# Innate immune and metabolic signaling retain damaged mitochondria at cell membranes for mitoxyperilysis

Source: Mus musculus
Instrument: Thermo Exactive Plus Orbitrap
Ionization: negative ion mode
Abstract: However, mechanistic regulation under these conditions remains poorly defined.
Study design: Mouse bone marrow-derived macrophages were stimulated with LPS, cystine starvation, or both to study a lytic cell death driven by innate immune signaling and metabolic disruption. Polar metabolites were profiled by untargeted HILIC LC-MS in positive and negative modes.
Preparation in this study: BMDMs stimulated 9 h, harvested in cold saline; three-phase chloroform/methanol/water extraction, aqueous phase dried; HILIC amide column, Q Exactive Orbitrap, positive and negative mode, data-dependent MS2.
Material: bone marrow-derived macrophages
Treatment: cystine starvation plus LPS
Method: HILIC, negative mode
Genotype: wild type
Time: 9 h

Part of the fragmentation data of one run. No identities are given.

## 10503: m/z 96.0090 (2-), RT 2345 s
(52.0185,43) (54.2302,5) (61.8587,5) (68.0137,12) (77.9693,51) (96.0091,100) (101.7014,6) (104.1825,7)

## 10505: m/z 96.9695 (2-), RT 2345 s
(78.9587,100) (96.9696,21)

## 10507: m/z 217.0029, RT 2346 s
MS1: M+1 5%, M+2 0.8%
(59.0133,100) (174.9926,40) (217.0031,6)

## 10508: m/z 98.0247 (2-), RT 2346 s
(53.7734,1) (54.2452,1) (54.3746,1) (57.0030,1) (59.3975,1) (61.4021,1) (63.0656,1) (68.5052,1) (69.1829,1) (70.0293,1) (90.6099,1) (98.0247,100) (103.4791,1) (117.9032,1)

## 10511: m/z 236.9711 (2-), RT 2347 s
(59.0133,100) (133.9683,9) (176.9713,4) (177.9582,8) (194.9818,28)

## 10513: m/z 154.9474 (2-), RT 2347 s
(51.8726,1) (52.5384,1) (53.2585,1) (54.1286,1) (54.3634,1) (55.6576,1) (57.6523,1) (58.4358,1) (58.6035,1) (59.0132,1) (59.6083,1) (63.2084,1) (63.5354,1) (67.1264,1) (68.3501,1) (72.0146,1) (80.2941,1) (84.0451,1) (88.0991,1) (96.9693,1) (109.7887,1) (121.5626,1) (153.3883,1) (154.9474,100) (168.7703,1) (170.5538,1) (171.3167,1) (172.9579,7)

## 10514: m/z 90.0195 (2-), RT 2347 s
(50.9838,18) (53.2539,17) (53.9381,17) (54.2305,19) (57.8296,18) (58.6495,17) (60.0166,21) (68.4043,17) (69.0145,19) (69.1517,20) (75.8769,20) (88.4192,19) (90.0195,100)

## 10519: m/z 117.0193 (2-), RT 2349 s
(73.0291,100) (99.0088,9) (117.0194,25)

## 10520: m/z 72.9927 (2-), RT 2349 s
(52.4012,1) (53.3728,1) (54.2793,1) (55.9049,1) (56.3789,1) (58.5823,1) (62.7641,1) (69.9583,1) (70.3686,1) (72.9927,100) (74.5815,1) (80.6761,1) (81.2591,1) (86.6701,1)

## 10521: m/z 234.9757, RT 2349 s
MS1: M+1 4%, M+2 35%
(59.0133,100) (131.9727,10) (175.9624,6)

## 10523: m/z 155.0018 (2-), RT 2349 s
(51.7327,17) (51.8913,20) (55.9749,19) (59.0133,87) (59.5585,19) (63.0904,19) (72.9927,24) (82.6108,18) (113.3087,23) (115.9734,22) (117.2404,19) (117.3960,19) (125.2951,22) (148.0955,19) (149.8327,22) (172.9581,100)

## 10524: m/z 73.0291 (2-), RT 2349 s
(65.4886,1) (68.2264,1) (73.0291,100) (77.1824,1) (82.4171,1)
